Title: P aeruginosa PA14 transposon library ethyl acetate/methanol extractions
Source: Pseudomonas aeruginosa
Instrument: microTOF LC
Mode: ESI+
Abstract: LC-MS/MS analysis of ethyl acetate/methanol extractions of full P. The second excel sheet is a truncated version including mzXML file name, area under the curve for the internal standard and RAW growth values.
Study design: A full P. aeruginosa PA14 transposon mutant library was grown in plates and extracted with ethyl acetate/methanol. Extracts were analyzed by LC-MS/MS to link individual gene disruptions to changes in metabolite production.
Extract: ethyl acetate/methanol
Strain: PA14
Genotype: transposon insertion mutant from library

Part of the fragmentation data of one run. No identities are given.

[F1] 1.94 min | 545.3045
230.117|100%; 215.143|73%; 119.082|28%; 332.153|25%; 199.113|17%; 195.078|16%;
216.144|15%; 187.113|13%; 227.096|11%; 231.121|11%

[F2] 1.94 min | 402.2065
159.080|100%; 187.077|85%; 116.072|35%; 215.145|26%; 177.100|24%; 373.186|19%;
148.066|18%; 188.076|17%; 355.153|17%; 170.079|17%

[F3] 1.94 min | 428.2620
217.120|100%; 244.131|65%; 314.175|45%; 183.154|28%; 315.177|28%; 211.146|23%;
147.075|21%; 215.139|19%; 116.072|17%; 70.066|15%

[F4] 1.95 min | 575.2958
428.216|100%; 217.138|88%; 331.166|61%; 245.134|51%; 429.216|25%; 198.123|23%;
218.131|19%; 246.133|19%; 323.165|19%; 70.059|18%

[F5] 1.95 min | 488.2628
244.134|100%; 341.186|58%; 245.127|35%; 217.137|31%; 226.124|23%; 120.082|23%;
183.152|20%; 147.079|14%; 373.171|14%; 342.186|13%

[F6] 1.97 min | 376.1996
312.194|100%; 233.129|54%; 229.160|53%; 70.065|40%; 136.079|31%; 153.107|28%;
239.146|25%; 181.102|22%; 155.087|21%; 213.121|20%

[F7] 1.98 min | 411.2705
213.126|100%; 244.132|13%; 171.153|11%; 147.079|8%; 116.075|7%; 227.106|6%;
214.127|5%; 70.068|4%; 143.124|3%; 197.136|3%

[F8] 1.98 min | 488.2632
244.131|100%; 229.157|69%; 341.184|62%; 120.084|43%; 217.136|33%; 245.132|31%;
183.148|23%; 182.045|20%; 147.080|18%; 98.062|17%

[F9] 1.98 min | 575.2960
428.216|100%; 331.164|99%; 245.127|63%; 217.136|62%; 244.135|46%; 120.083|33%;
226.123|32%; 429.220|31%; 314.139|18%; 130.088|14%

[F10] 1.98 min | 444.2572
244.131|100%; 147.082|34%; 231.099|22%; 173.132|20%; 86.101|13%; 245.132|8%;
227.108|7%; 197.131|5%; 230.113|5%; 70.069|5%

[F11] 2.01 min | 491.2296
229.157|100%; 182.048|45%; 244.130|35%; 341.180|18%; 217.135|15%; 171.076|11%;
147.081|11%; 183.156|11%; 230.160|10%; 183.053|9%

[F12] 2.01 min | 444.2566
244.133|100%; 173.130|48%; 245.126|33%; 147.080|18%; 198.132|18%; 185.172|15%;
197.130|13%; 261.125|13%; 328.849|12%; 309.168|12%

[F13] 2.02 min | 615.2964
247.115|100%; 369.179|24%; 240.137|23%; 248.116|21%; 351.170|14%; 150.061|13%;
129.104|11%; 209.095|9%; 181.102|8%; 286.145|8%

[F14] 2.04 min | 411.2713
213.125|100%; 116.074|25%; 214.132|15%; 171.148|11%; 70.065|6%; 297.105|4%;
348.197|4%; 72.084|3%; 198.123|3%; 139.086|3%

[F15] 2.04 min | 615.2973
247.114|100%; 369.175|20%; 351.165|16%; 209.092|10%; 181.100|9%; 240.137|8%;
222.130|7%; 129.104|7%; 249.105|6%; 241.134|6%

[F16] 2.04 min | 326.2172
213.127|100%; 116.072|29%; 214.124|16%; 190.035|14%; 183.146|13%; 184.150|12%;
229.158|11%; 215.144|7%; 70.068|7%; 181.104|6%

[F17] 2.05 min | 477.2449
229.157|100%; 151.063|25%; 214.053|23%; 168.066|16%; 230.157|13%; 249.094|13%;
86.100|11%; 185.091|11%; 150.062|10%; 376.182|10%

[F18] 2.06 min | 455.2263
215.141|100%; 70.070|12%; 436.763|11%; 211.151|9%; 258.163|8%; 168.116|8%;
181.106|8%; 197.129|7%; 213.120|7%; 201.122|7%

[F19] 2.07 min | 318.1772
300.172|100%; 227.120|46%; 244.172|46%; 84.082|25%; 255.117|21%; 181.105|21%;
153.106|18%; 301.168|18%; 147.113|17%; 125.074|16%

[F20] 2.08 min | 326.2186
213.125|100%; 214.128|15%; 116.072|14%; 70.066|13%; 183.151|8%; 86.097|6%;
211.146|6%; 215.139|5%; 185.170|4%; 172.044|3%

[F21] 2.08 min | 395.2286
266.125|100%; 155.097|99%; 110.073|83%; 217.119|75%; 249.100|74%; 70.067|38%;
221.109|26%; 209.100|22%; 245.119|22%; 322.178|21%

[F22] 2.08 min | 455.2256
215.141|100%; 167.085|14%; 213.093|13%; 169.135|7%; 84.043|7%; 195.079|6%;
210.087|6%; 216.142|6%; 292.136|6%; 256.094|5%

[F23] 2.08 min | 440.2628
212.105|100%; 213.095|32%; 183.151|30%; 196.063|24%; 327.164|23%; 229.159|21%;
230.114|21%; 310.148|19%; 184.113|17%; 211.150|16%

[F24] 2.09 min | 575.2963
245.132|100%; 428.218|80%; 217.133|59%; 331.166|42%; 201.128|21%; 226.126|21%;
314.144|16%; 227.097|15%; 213.123|15%; 332.169|14%

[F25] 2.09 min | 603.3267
244.133|100%; 169.138|12%; 147.078|12%; 197.131|11%; 245.131|10%; 261.121|6%;
360.192|5%; 458.249|5%; 233.136|5%; 407.196|5%

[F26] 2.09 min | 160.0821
160.078|100%; 117.060|13%; 118.067|5%; 91.055|4%; 104.054|3%; 116.053|3%;
115.061|2%; 131.072|2%; 140.057|2%; 142.067|2%

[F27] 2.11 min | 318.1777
300.173|100%; 227.119|42%; 181.099|29%; 255.115|28%; 125.075|21%; 301.174|18%;
160.077|16%; 244.169|15%; 84.080|15%; 130.070|14%

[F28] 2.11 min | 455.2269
215.142|100%; 216.145|14%; 213.089|13%; 167.085|13%; 181.096|8%; 197.133|8%;
169.139|8%; 195.079|7%; 70.066|7%; 86.100|7%

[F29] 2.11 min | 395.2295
266.127|100%; 155.093|93%; 110.075|92%; 217.122|90%; 249.103|59%; 111.078|28%;
70.066|27%; 345.175|23%; 314.179|20%; 363.181|20%

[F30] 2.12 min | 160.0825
118.067|100%; 117.061|76%; 105.049|52%; 132.080|21%; 158.080|20%; 128.046|19%;
95.038|18%; 142.056|16%; 77.037|14%; 145.064|14%

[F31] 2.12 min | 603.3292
244.133|100%; 197.131|21%; 245.133|13%; 169.135|11%; 407.190|9%; 136.078|8%;
147.079|8%; 233.132|7%; 261.127|6%; 227.109|5%

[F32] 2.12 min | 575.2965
428.216|100%; 331.163|89%; 217.136|89%; 245.133|41%; 120.083|34%; 429.212|26%;
234.110|26%; 226.122|24%; 244.125|23%; 231.113|21%

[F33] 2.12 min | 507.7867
217.122|100%; 314.172|51%; 345.164|35%; 474.216|32%; 266.131|30%; 363.186|27%;
209.098|23%; 346.160|23%; 191.087|18%; 342.193|16%

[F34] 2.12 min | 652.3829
314.173|100%; 217.120|26%; 208.110|12%; 322.181|11%; 339.205|11%; 315.176|11%;
634.354|6%; 321.192|5%; 226.122|4%; 181.104|4%

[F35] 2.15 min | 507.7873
217.122|100%; 314.173|72%; 110.074|38%; 345.173|38%; 474.213|30%; 363.184|29%;
70.064|22%; 328.187|22%; 181.099|21%; 235.122|20%

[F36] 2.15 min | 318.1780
300.173|100%; 153.104|37%; 244.162|37%; 125.070|34%; 227.121|25%; 70.066|24%;
120.085|21%; 130.070|21%; 301.173|20%; 255.118|19%

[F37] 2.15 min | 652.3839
314.173|100%; 217.122|25%; 339.206|16%; 208.110|13%; 315.174|11%; 322.177|11%;
226.121|9%; 634.359|8%; 321.191|8%; 276.171|7%

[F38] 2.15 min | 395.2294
266.128|100%; 217.118|56%; 110.074|53%; 155.095|43%; 249.102|23%; 248.117|15%;
296.166|14%; 86.094|13%; 226.124|11%; 131.057|11%

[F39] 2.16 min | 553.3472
244.133|100%; 211.148|20%; 212.108|14%; 147.078|13%; 183.152|12%; 229.160|8%;
327.173|6%; 213.124|6%; 245.136|6%; 169.137|5%

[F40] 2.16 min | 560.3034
217.121|100%; 231.101|41%; 203.105|27%; 218.124|10%; 232.109|6%; 330.203|6%;
245.118|5%; 211.146|5%; 70.067|4%; 86.099|3%

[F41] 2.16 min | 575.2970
217.136|100%; 428.212|82%; 245.130|51%; 331.165|43%; 226.123|28%; 216.102|24%;
429.223|20%; 244.136|18%; 218.138|17%; 115.085|15%

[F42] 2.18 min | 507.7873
217.121|100%; 314.172|65%; 474.207|31%; 363.179|27%; 266.127|26%; 155.094|21%;
208.107|21%; 110.073|19%; 237.119|17%; 491.233|17%

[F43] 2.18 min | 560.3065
217.121|100%; 231.100|48%; 203.105|29%; 218.124|8%; 330.205|6%; 232.099|4%;
245.115|3%; 86.097|3%; 211.151|3%; 70.065|3%

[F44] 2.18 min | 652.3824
314.174|100%; 217.120|31%; 315.176|24%; 339.205|22%; 322.177|18%; 634.355|14%;
321.194|12%; 208.108|9%; 276.174|9%; 391.236|8%

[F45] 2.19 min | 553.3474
244.131|100%; 211.149|29%; 147.080|14%; 212.110|10%; 183.153|9%; 245.138|8%;
197.128|6%; 227.104|6%; 229.153|5%; 327.165|5%

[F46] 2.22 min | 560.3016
245.116|100%; 217.124|81%; 169.102|29%; 231.096|28%; 360.203|22%; 229.153|20%;
350.197|18%; 181.100|13%; 173.815|13%; 205.082|12%

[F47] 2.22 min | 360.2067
229.154|100%; 230.164|37%; 213.130|27%; 263.136|24%; 247.084|21%; 70.073|17%;
247.180|17%; 280.106|17%; 183.115|16%; 126.056|16%

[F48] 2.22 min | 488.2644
244.133|100%; 341.183|79%; 245.121|74%; 217.135|39%; 120.084|37%; 201.139|19%;
215.145|18%; 130.047|17%; 342.194|17%; 147.083|17%

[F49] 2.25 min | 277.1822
183.151|100%; 169.136|98%; 211.145|85%; 70.067|60%; 244.132|39%; 86.096|39%;
151.123|34%; 130.053|30%; 147.080|28%; 264.211|27%

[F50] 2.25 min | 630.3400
244.132|100%; 630.333|11%; 245.136|11%; 227.105|9%; 369.192|9%; 391.199|8%;
387.207|7%; 147.080|7%; 240.135|6%; 484.254|5%

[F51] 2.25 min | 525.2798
244.132|100%; 147.074|13%; 86.100|13%; 227.104|10%; 470.283|9%; 304.144|8%;
460.753|8%; 229.148|8%; 245.140|7%; 232.115|7%

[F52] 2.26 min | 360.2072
229.157|100%; 86.101|13%; 116.073|11%; 230.158|10%; 211.147|9%; 250.125|8%;
202.135|7%; 215.081|7%; 84.078|6%; 105.070|6%

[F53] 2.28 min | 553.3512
244.133|100%; 211.147|21%; 147.079|12%; 183.152|10%; 245.134|9%; 227.107|4%;
169.135|3%; 292.204|3%; 310.214|3%; 130.052|3%

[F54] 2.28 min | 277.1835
183.150|100%; 211.150|78%; 169.134|44%; 70.067|40%; 86.096|33%; 130.050|25%;
227.101|24%; 244.126|14%; 84.046|13%; 201.122|12%

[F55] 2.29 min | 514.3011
284.128|100%; 415.220|97%; 243.137|46%; 155.086|32%; 169.137|22%; 197.131|19%;
187.072|19%; 285.134|17%; 416.221|16%; 159.081|16%

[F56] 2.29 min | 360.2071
229.157|100%; 230.157|11%; 120.082|10%; 247.117|10%; 217.138|9%; 201.119|8%;
263.137|8%; 183.149|7%; 231.158|6%; 181.100|5%

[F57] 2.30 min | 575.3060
217.137|100%; 428.217|85%; 331.166|67%; 226.121|34%; 245.128|31%; 314.138|23%;
429.219|23%; 120.084|21%; 234.113|20%; 323.174|20%

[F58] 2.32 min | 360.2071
229.159|100%; 230.160|12%; 70.067|11%; 104.053|9%; 217.138|8%; 183.149|8%;
181.107|5%; 201.117|4%; 263.138|4%; 173.110|4%

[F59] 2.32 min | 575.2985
428.217|100%; 217.136|61%; 331.165|50%; 245.133|49%; 226.123|34%; 120.086|20%;
429.219|18%; 234.112|15%; 218.139|13%; 198.127|9%

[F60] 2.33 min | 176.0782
159.071|100%; 130.068|32%; 174.101|17%; 120.047|15%; 160.075|14%; 104.053|12%;
158.062|12%; 94.047|8%; 131.079|8%; 93.060|7%

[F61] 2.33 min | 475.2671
261.126|100%; 233.131|83%; 197.133|72%; 116.073|37%; 229.164|36%; 169.137|32%;
136.074|26%; 86.094|22%; 376.189|20%; 160.090|14%

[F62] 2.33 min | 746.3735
244.169|100%; 217.136|50%; 682.349|41%; 226.157|14%; 683.363|11%; 245.162|10%;
475.207|9%; 259.076|9%; 488.289|9%; 218.138|8%

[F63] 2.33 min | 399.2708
229.157|100%; 70.066|14%; 143.121|14%; 230.161|9%; 183.154|8%; 110.067|6%;
211.151|5%; 141.070|5%; 187.058|4%; 144.122|4%

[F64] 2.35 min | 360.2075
229.158|100%; 230.160|14%; 104.055|12%; 70.067|7%; 181.100|6%; 183.151|4%;
201.106|4%; 312.196|3%; 231.159|2%

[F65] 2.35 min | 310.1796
244.170|100%; 147.114|44%; 217.134|42%; 120.082|31%; 130.091|28%; 70.068|28%;
226.155|25%; 245.172|19%; 104.053|17%; 202.117|14%

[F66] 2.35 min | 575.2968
217.136|100%; 428.217|85%; 331.162|54%; 245.133|42%; 429.218|32%; 120.086|24%;
218.135|22%; 341.191|18%; 234.113|17%; 175.090|16%

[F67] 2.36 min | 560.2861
245.116|100%; 169.099|30%; 141.105|19%; 246.118|12%; 392.184|9%; 217.138|7%;
316.168|5%; 120.085|4%; 298.163|4%; 393.184|2%

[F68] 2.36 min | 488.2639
244.132|100%; 341.184|88%; 217.135|83%; 245.132|51%; 147.078|36%; 120.085|25%;
342.185|20%; 218.139|14%; 183.150|12%; 211.146|10%

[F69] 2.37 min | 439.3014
326.208|100%; 183.150|98%; 213.127|97%; 229.156|94%; 211.146|74%; 230.158|21%;
217.123|20%; 327.215|19%; 86.097|19%; 70.066|19%

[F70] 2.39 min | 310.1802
244.166|100%; 217.138|41%; 147.115|29%; 70.066|29%; 130.089|22%; 226.154|21%;
84.082|20%; 120.083|20%; 245.163|17%; 300.174|17%

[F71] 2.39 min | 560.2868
245.116|100%; 169.099|29%; 316.168|11%; 246.119|10%; 392.184|8%; 120.084|7%;
141.103|5%; 217.134|5%; 170.104|4%; 298.156|3%

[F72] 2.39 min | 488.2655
244.132|100%; 341.184|60%; 245.129|56%; 217.133|55%; 120.082|37%; 211.147|30%;
233.131|25%; 261.130|24%; 218.135|16%; 183.148|15%

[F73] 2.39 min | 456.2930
357.216|100%; 243.141|92%; 226.121|90%; 242.151|80%; 169.135|47%; 197.131|45%;
198.128|40%; 340.192|32%; 263.140|30%; 115.088|28%

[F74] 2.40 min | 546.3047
233.132|100%; 261.128|65%; 376.186|30%; 279.136|30%; 262.134|21%; 116.073|15%;
143.119|12%; 229.154|11%; 70.066|10%; 186.092|8%

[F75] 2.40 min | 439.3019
229.156|100%; 183.151|80%; 211.148|78%; 326.209|69%; 212.152|27%; 86.097|20%;
116.071|18%; 201.130|18%; 245.140|13%; 213.123|12%

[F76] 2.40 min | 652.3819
314.172|100%; 217.120|35%; 208.108|22%; 634.344|21%; 339.203|15%; 226.127|13%;
315.176|13%; 428.264|11%; 244.128|11%; 209.097|8%

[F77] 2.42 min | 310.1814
244.169|100%; 217.137|69%; 147.115|50%; 84.082|37%; 70.067|37%; 226.156|33%;
300.170|32%; 120.085|28%; 130.089|28%; 104.054|19%

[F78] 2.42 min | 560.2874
245.117|100%; 169.101|37%; 141.104|15%; 392.184|11%; 316.175|9%; 217.135|9%;
120.085|7%; 246.118|6%; 298.154|5%; 229.158|4%

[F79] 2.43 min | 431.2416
169.102|100%; 217.138|73%; 141.105|59%; 263.140|39%; 120.084|35%; 245.131|35%;
244.168|25%; 218.145|12%; 226.155|11%; 246.139|11%

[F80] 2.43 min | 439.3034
183.153|100%; 229.157|98%; 211.147|66%; 326.208|55%; 184.152|9%; 70.067|9%;
217.135|9%; 116.074|8%; 212.149|8%; 213.138|7%

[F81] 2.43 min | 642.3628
472.237|100%; 226.122|54%; 355.166|31%; 115.085|17%; 244.142|14%; 431.220|14%;
314.176|14%; 157.103|13%; 198.128|13%; 356.137|12%

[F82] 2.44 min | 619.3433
244.170|100%; 376.174|36%; 229.104|33%; 201.105|28%; 104.053|21%; 70.066|16%;
391.231|15%; 230.103|14%; 217.126|12%; 473.215|12%

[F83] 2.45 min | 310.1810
244.168|100%; 120.084|82%; 217.136|76%; 147.114|65%; 70.066|53%; 84.082|34%;
129.104|24%; 226.159|24%; 130.088|18%; 245.148|18%

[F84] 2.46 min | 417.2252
155.084|100%; 127.088|57%; 120.083|10%; 70.065|9%; 116.074|9%; 217.136|9%;
229.150|8%; 257.128|7%; 302.150|7%; 156.079|6%

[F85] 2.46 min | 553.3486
229.157|100%; 212.107|26%; 440.248|20%; 325.190|19%; 211.147|18%; 309.150|14%;
267.136|13%; 183.150|13%; 308.156|12%; 441.249|11%

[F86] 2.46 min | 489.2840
261.126|100%; 233.131|94%; 211.146|84%; 279.138|78%; 183.152|70%; 136.076|42%;
116.073|31%; 263.141|25%; 70.066|24%; 217.134|22%

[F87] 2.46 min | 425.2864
211.147|100%; 169.137|80%; 183.152|67%; 197.130|53%; 215.141|31%; 116.072|26%;
310.212|15%; 86.100|13%; 70.066|13%; 184.154|12%

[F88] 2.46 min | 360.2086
229.156|100%; 213.122|20%; 86.100|19%; 201.117|15%; 230.157|15%; 306.148|15%;
217.136|14%; 204.088|12%; 129.108|11%; 185.119|11%

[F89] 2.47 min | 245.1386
154.076|100%; 120.083|40%; 159.067|29%; 137.071|11%; 217.140|10%; 103.055|10%;
71.071|9%; 97.037|9%; 130.066|9%; 172.116|8%

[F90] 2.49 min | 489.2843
233.131|100%; 211.146|75%; 261.126|72%; 279.138|54%; 136.077|46%; 183.152|40%;
263.142|15%; 376.189|15%; 234.135|14%; 374.204|14%

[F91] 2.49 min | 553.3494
229.157|100%; 212.105|42%; 325.189|20%; 440.253|19%; 230.159|17%; 211.146|15%;
309.149|15%; 343.199|11%; 183.152|11%; 326.181|11%

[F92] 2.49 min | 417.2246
155.082|100%; 127.088|92%; 274.146|19%; 217.137|18%; 120.083|14%; 273.127|12%;
245.140|12%; 156.089|11%; 70.068|10%; 218.135|9%

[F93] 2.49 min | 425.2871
211.143|100%; 169.135|59%; 183.151|55%; 197.130|42%; 212.153|28%; 312.198|20%;
215.145|19%; 98.057|12%; 198.138|11%; 170.134|10%

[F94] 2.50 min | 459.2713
263.142|100%; 360.193|58%; 169.135|23%; 197.131|13%; 264.145|12%; 126.058|7%;
70.065|6%; 229.155|4%; 195.114|4%; 364.133|4%

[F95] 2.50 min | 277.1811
167.084|100%; 212.106|67%; 183.151|38%; 70.067|36%; 86.098|36%; 195.078|31%;
184.115|24%; 229.156|18%; 141.109|16%; 263.147|15%

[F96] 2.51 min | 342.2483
229.159|100%; 124.082|10%; 185.067|10%; 86.096|10%; 152.040|10%; 70.063|9%;
144.007|9%; 181.100|9%; 182.107|8%; 201.076|8%

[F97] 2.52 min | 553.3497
229.157|100%; 212.106|52%; 440.251|19%; 309.150|17%; 325.191|16%; 211.147|16%;
230.160|14%; 183.153|13%; 326.179|11%; 343.201|10%

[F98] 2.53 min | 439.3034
326.210|100%; 229.157|92%; 183.152|43%; 211.147|40%; 327.212|13%; 86.098|10%;
116.072|8%; 230.161|8%; 212.152|7%; 195.112|5%

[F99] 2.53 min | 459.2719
263.142|100%; 360.193|61%; 169.136|30%; 197.133|16%; 264.144|14%; 361.200|14%;
70.067|6%; 98.061|6%; 126.058|6%; 195.113|5%

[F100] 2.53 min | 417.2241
155.082|100%; 127.087|41%; 217.138|11%; 244.168|9%; 229.155|8%; 120.085|6%;
279.019|6%; 302.160|5%; 312.347|5%; 128.085|4%

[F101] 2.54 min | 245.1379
154.076|100%; 120.085|58%; 98.061|20%; 137.076|11%; 172.124|11%; 199.120|11%;
182.105|9%; 71.050|9%; 159.078|8%; 153.062|8%

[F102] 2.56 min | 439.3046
229.158|100%; 326.211|75%; 183.152|34%; 211.147|29%; 327.210|15%; 230.160|15%;
70.067|11%; 86.098|10%; 126.056|9%; 98.062|8%

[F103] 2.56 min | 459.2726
263.142|100%; 360.193|56%; 169.136|26%; 197.131|17%; 361.197|14%; 264.146|7%;
70.068|6%; 98.063|5%; 348.191|4%; 170.137|4%

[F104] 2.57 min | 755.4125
229.156|100%; 212.105|70%; 440.250|66%; 184.109|14%; 316.151|12%; 441.251|10%;
195.078|9%; 423.222|9%; 230.160|8%; 413.210|7%

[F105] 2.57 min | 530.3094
229.157|100%; 155.086|28%; 217.139|23%; 383.228|19%; 127.089|14%; 284.138|11%;
302.150|8%; 286.174|8%; 120.079|8%; 245.131|7%

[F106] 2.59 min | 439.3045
229.157|100%; 326.210|61%; 183.151|51%; 211.146|44%; 327.214|12%; 86.099|12%;
230.159|12%; 98.061|9%; 70.067|9%; 212.150|7%

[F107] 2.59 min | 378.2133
229.156|100%; 167.083|44%; 184.109|42%; 212.108|40%; 309.150|37%; 86.098|34%;
157.064|34%; 70.070|33%; 203.067|33%; 195.077|25%

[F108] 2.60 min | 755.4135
229.158|100%; 212.106|80%; 440.252|71%; 230.161|16%; 441.253|15%; 309.153|10%;
184.112|10%; 167.085|9%; 316.153|8%; 213.108|8%

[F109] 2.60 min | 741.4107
230.117|100%; 512.285|75%; 337.228|51%; 365.220|37%; 484.288|30%; 155.085|24%;
217.136|24%; 440.249|20%; 513.289|20%; 268.163|18%

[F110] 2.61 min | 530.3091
229.156|100%; 155.085|14%; 383.232|13%; 120.085|11%; 230.161|10%; 86.100|9%;
217.134|9%; 284.139|9%; 270.142|8%; 183.152|7%

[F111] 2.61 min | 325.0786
190.035|100%; 172.044|32%; 146.029|28%; 120.047|19%; 257.139|14%; 209.072|13%;
221.974|12%; 120.096|10%; 225.100|10%; 169.100|9%

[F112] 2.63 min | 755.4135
229.156|100%; 440.250|64%; 212.107|50%; 184.112|22%; 441.258|21%; 213.117|20%;
230.163|20%; 553.330|15%; 316.154|11%; 326.190|11%

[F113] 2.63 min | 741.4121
230.116|100%; 337.223|60%; 365.215|49%; 512.293|48%; 484.291|35%; 155.085|35%;
513.281|32%; 285.194|28%; 183.152|26%; 213.091|26%

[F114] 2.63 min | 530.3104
229.158|100%; 155.086|17%; 383.231|16%; 127.093|13%; 286.177|13%; 120.080|11%;
303.156|9%; 245.128|8%; 302.151|8%; 274.164|6%

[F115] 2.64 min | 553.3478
326.210|100%; 229.156|90%; 327.218|18%; 183.146|12%; 86.100|11%; 230.154|10%;
200.143|9%; 211.147|9%; 344.182|9%; 325.183|7%

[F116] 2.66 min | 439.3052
211.147|100%; 183.152|80%; 229.157|22%; 116.073|11%; 212.148|10%; 326.212|10%;
86.098|10%; 184.155|8%; 70.068|7%; 324.228|6%

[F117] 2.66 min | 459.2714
263.141|100%; 360.194|88%; 169.136|41%; 197.128|32%; 361.195|16%; 264.149|15%;
217.133|6%; 239.091|6%; 70.066|6%; 170.137|6%

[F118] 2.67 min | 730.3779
244.168|100%; 217.135|21%; 340.137|19%; 226.157|17%; 245.166|11%; 488.287|9%;
147.114|7%; 167.084|5%; 391.237|5%; 459.213|5%
